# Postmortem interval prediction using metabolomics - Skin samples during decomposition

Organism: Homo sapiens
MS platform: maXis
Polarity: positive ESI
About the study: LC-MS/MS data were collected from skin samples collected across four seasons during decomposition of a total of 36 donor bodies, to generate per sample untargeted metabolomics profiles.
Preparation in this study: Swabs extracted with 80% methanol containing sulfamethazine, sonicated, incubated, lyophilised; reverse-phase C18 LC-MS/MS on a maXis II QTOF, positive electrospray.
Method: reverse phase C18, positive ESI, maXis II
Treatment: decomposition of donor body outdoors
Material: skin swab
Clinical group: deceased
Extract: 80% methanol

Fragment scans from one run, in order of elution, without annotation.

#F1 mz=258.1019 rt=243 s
#Peak m/z	rel_int [%]
258.1043	88
241.1813	85
223.1696	66
215.0237	66
197.0145	32
181.1613	65
164.0795	100
163.1478	40
163.0751	96
105.0324	68

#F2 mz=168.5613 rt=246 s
#Peak m/z	rel_int [%]
151.0297	25
149.0150	16
130.9780	4
125.9801	11
107.0355	16
105.0354	100

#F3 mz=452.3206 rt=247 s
#Peak m/z	rel_int [%]
452.3231	44
171.1590	14
170.1545	100

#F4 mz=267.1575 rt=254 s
#Peak m/z	rel_int [%]
267.1550	100
249.2142	5
249.1303	6
235.1487	5
207.1267	5
189.1285	5
147.0887	5
143.1075	5
113.0602	5
95.0507	6

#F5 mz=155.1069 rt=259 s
#Peak m/z	rel_int [%]
155.1088	66
137.1329	10
137.0957	33
119.0826	7
110.1014	11
109.1005	100
95.0861	26
95.0504	15
85.0656	6
85.0291	7

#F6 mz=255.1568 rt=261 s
#Peak m/z	rel_int [%]
255.1586	100
239.1324	12
165.0902	6
164.0754	11
163.1660	7
163.0793	54
162.9962	6
129.0977	6
105.0735	9
105.0009	6

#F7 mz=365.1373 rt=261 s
#Peak m/z	rel_int [%]
365.1362	100
296.2329	7
295.2271	17
277.2158	15
259.2087	4
211.1311	4
189.1107	9
179.1400	6
173.1214	4
91.0550	5

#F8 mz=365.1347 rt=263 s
#Peak m/z	rel_int [%]
365.1347	100
363.2099	5
363.1709	4
295.2269	13
285.1017	3
278.2196	3
277.2167	14
247.0805	6
213.1468	3
189.1119	12

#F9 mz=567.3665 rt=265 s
#Peak m/z	rel_int [%]
312.2220	25
311.2228	100
295.2297	25
293.2118	97
213.1494	18
211.1343	71
193.1207	22
189.1069	17
173.1140	24
157.1233	62

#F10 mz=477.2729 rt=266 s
#Peak m/z	rel_int [%]
261.1130	4
240.1380	4
239.1391	17
163.0743	12
116.9943	7
98.9854	100

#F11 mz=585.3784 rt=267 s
#Peak m/z	rel_int [%]
583.2268	44
351.2168	62
295.2292	24
275.2031	23
261.1101	49
239.1401	53
225.1503	23
173.1155	29
149.0799	20
98.9860	100

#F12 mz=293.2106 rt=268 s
#Peak m/z	rel_int [%]
293.2069	100
277.2186	29
275.1977	42
229.0281	12
183.1451	12
181.1280	16
137.0680	12
99.0631	12
98.9886	13
95.0496	12

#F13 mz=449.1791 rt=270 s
#Peak m/z	rel_int [%]
449.1794	100
447.1843	3
333.2458	3
333.0982	3
306.1589	3
261.1423	3
259.1546	5
211.0957	4
164.1067	7
127.0246	3

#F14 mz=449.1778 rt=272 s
#Peak m/z	rel_int [%]
449.1770	100
395.2151	2
333.0909	12
331.1423	2
264.2035	2
241.1466	2
233.0768	4
136.0742	2
103.0361	2
98.9756	3

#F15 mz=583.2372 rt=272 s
#Peak m/z	rel_int [%]
583.2368	100
523.2047	8
464.1952	4
463.1848	15
403.1778	5
347.1610	5
267.1477	5
201.1281	5
98.9817	8
93.0702	4

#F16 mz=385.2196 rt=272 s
#Peak m/z	rel_int [%]
383.2063	86
351.2152	44
295.1208	30
273.2035	38
267.1260	42
257.1833	24
211.1078	27
199.1304	32
195.1002	100
187.0950	24

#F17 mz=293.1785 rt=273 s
#Peak m/z	rel_int [%]
289.1251	29
277.2151	100
275.1995	63
235.1334	32
185.1392	28
171.1138	29
151.1049	36
135.0842	31
123.0433	26
109.1013	29

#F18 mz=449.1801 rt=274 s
#Peak m/z	rel_int [%]
449.1770	100
447.2959	8
447.2258	8
429.2175	7
289.1035	7
245.1432	10
229.0690	15
189.1145	10
149.0626	12
107.0879	9

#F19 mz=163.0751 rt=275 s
#Peak m/z	rel_int [%]
163.0758	100
105.0358	32

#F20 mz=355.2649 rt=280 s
#Peak m/z	rel_int [%]
355.2633	100
353.2346	27
353.1990	16
353.1014	19
336.2071	17
317.2005	15
184.1355	14
121.1052	18
109.0998	18
107.0869	17

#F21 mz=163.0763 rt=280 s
#Peak m/z	rel_int [%]
163.0787	100
121.0723	5
107.0744	11
106.0455	5
105.0323	14
95.0429	6

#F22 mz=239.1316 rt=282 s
#Peak m/z	rel_int [%]
221.1559	12
183.0594	7
164.0815	22
163.1491	8
163.0750	100
163.0363	21
141.0862	6
105.0349	25
98.9869	26
89.0639	6

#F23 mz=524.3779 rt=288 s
#Peak m/z	rel_int [%]
524.3836	67
522.2803	8
506.3760	6
415.2380	5
261.1128	5
242.1868	7
241.1862	8
223.1019	6
199.1913	8
198.1849	100

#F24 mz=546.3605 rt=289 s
#Peak m/z	rel_int [%]
546.3588	72
530.4094	9
338.1068	30
337.1044	100
334.2105	10
300.2881	47
261.1068	9
235.0827	9
233.0812	17
224.1617	8

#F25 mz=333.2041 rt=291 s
#Peak m/z	rel_int [%]
333.2007	100
297.2422	3
295.2313	4
251.0813	2
241.1969	2
203.1025	2
150.0593	3
150.0288	2
149.0618	24
145.0110	2

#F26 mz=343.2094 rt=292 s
#Peak m/z	rel_int [%]
343.2084	100
327.2282	7
325.2086	8
291.1498	10
273.1355	11
255.1330	12
164.0715	8
163.1436	7
163.0781	67
105.0365	24

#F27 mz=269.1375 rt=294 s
#Peak m/z	rel_int [%]
269.1339	100
267.1553	14
267.1153	9
251.1219	7
226.9842	7
209.1512	8
176.1524	7
154.0961	7
111.0389	8
100.0659	7

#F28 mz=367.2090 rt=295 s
#Peak m/z	rel_int [%]
367.2074	23
365.1950	10
365.1374	100
333.2082	15
293.1294	11
277.2127	13
223.0983	15
195.0995	38
171.1410	37
135.0221	10

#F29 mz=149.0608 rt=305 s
#Peak m/z	rel_int [%]
149.0605	100
105.0343	14

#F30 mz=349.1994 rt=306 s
#Peak m/z	rel_int [%]
349.1965	65
331.1896	6
331.1635	4
276.1293	15
275.1250	100
125.0963	5

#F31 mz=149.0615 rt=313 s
#Peak m/z	rel_int [%]
149.0612	100
130.0502	3
106.0376	4
105.0680	7
105.0547	3
105.0361	7

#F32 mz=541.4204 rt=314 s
#Peak m/z	rel_int [%]
541.4179	100
539.2864	11
539.2565	11
525.3459	11
331.1837	7
295.2377	11
171.1399	15
130.1185	9
130.0469	14
126.0244	8

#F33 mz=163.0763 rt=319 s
#Peak m/z	rel_int [%]
163.0726	100
107.0518	13
105.0260	19
105.0040	10
93.0699	11

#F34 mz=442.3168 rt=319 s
#Peak m/z	rel_int [%]
442.3145	100
440.3329	8
423.2397	6
295.2294	5
269.1420	12
234.0779	6
233.0707	15
228.1765	7
171.0758	5
102.0501	5

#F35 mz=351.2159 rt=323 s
#Peak m/z	rel_int [%]
349.2333	56
349.2010	39
333.2004	95
315.2074	61
277.1909	47
239.1225	39
221.1169	91
207.0971	100
135.0782	42
98.9826	36

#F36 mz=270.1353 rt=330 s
#Peak m/z	rel_int [%]
242.1379	93
242.1149	74
235.2080	59
233.1381	37
141.0878	39
130.0538	94
102.0569	100
95.0822	64
95.0483	35
84.0439	65

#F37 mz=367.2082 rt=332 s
#Peak m/z	rel_int [%]
367.2092	28
365.2375	11
365.1339	59
365.0837	10
255.1203	18
221.1172	36
207.0999	100
195.1004	13
183.0997	11
98.9868	21

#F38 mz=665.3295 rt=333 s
#Peak m/z	rel_int [%]
352.2077	4
351.2145	17
338.1055	15
337.1045	100

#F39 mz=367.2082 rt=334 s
#Peak m/z	rel_int [%]
365.2423	44
365.1303	100
349.2375	13
291.2040	13
221.1112	12
207.1008	56
199.1674	24
195.1069	23
155.1454	30
98.9851	47

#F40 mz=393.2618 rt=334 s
#Peak m/z	rel_int [%]
393.2591	100
391.2312	14
377.2821	11
199.1691	11
197.0883	6
195.0575	6
165.0545	10
152.0747	7
105.0706	6
100.0716	6

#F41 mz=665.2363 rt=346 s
#Peak m/z	rel_int [%]
352.1249	20
351.1190	100
338.1087	14
337.1035	77

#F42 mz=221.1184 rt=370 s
#Peak m/z	rel_int [%]
215.0064	10
212.9849	17
164.0692	13
163.0762	100
120.0818	12
106.0359	10
105.0289	43

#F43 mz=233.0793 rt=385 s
#Peak m/z	rel_int [%]
233.0757	100
215.0331	6
193.1291	4
163.0703	5
135.0927	3

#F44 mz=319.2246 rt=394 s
#Peak m/z	rel_int [%]
319.2286	100
317.2097	12
214.1268	6
201.0877	8
159.1162	6
150.0638	6
149.0691	5
135.0715	6
121.0671	5
96.0923	5

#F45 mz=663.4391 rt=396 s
#Peak m/z	rel_int [%]
661.4071	23
660.3823	21
412.3103	33
412.2807	31
366.1385	50
365.1351	100
365.0838	16
338.0943	19
337.1049	41
335.2062	22

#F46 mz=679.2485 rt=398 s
#Peak m/z	rel_int [%]
677.4185	7
676.4857	7
382.2665	6
381.2582	29
367.1433	4
366.1361	16
365.1348	100
338.1054	9
337.1018	41
221.1172	4

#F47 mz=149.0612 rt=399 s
#Peak m/z	rel_int [%]
149.0629	100
106.1742	4
105.0305	44

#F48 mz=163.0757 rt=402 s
#Peak m/z	rel_int [%]
163.0720	100
107.0869	14
105.0340	76
92.0558	14

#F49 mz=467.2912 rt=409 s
#Peak m/z	rel_int [%]
467.2951	50
293.2103	10
277.2173	12
256.2396	16
255.2361	100
249.2239	16
243.1229	11
228.2020	36
227.2010	47
155.1089	17

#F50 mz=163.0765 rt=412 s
#Peak m/z	rel_int [%]
163.0780	100
105.0355	30
86.0167	4

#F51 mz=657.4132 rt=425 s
#Peak m/z	rel_int [%]
519.2535	19
365.1408	28
295.2199	25
293.2008	21
279.2369	100
277.2125	34
227.1918	26
199.1351	37
195.1387	23
98.9856	36

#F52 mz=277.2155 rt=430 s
#Peak m/z	rel_int [%]
277.2183	100
233.0292	8
223.1278	10
195.1295	8
185.1342	9
165.1242	8
161.1308	9
149.1289	8
123.1178	8
105.0684	11

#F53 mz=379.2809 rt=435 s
#Peak m/z	rel_int [%]
379.2771	100
363.3126	12
335.0246	7
311.1758	7
263.2072	6
256.1938	6
254.2016	8
251.2222	5
197.1231	8
93.0678	7

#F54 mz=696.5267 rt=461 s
#Peak m/z	rel_int [%]
696.5201	14
679.4857	5
310.2837	9
309.2775	31
200.1785	8
199.1682	82
172.1416	14
171.1384	100

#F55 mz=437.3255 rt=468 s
#Peak m/z	rel_int [%]
435.3398	100
391.2395	63
239.1528	67
195.0645	63
193.1268	65
181.1204	76
175.1030	88
161.1023	90
155.1131	87
155.0869	73

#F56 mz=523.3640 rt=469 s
#Peak m/z	rel_int [%]
523.3691	100
521.3410	56
505.3410	33
503.3775	32
487.3407	24
406.3340	29
310.2888	36
309.2831	55
245.1381	40
243.1302	32

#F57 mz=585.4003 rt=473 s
#Peak m/z	rel_int [%]
585.3949	100
583.3802	9
582.4352	11
565.4199	14
497.2790	10
441.2056	12
339.2975	10
283.2662	23
255.0228	11
236.9937	21

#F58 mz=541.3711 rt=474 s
#Peak m/z	rel_int [%]
541.3715	100
539.3817	4
538.4390	3
538.3444	3
525.3976	2
339.2924	4
283.2538	2
256.2397	2
239.1357	2
199.1793	2

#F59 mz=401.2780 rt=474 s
#Peak m/z	rel_int [%]
401.2819	100
399.2988	15
344.1537	7
293.2832	4
261.1225	5
261.0721	5
251.1676	4
175.1552	4
121.0580	8
118.0545	8

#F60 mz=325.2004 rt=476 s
#Peak m/z	rel_int [%]
325.1960	100
323.2644	12
323.1858	13
283.2582	11
265.2562	17
247.2421	14
217.1896	11
195.1693	17
163.1468	12
101.0939	11
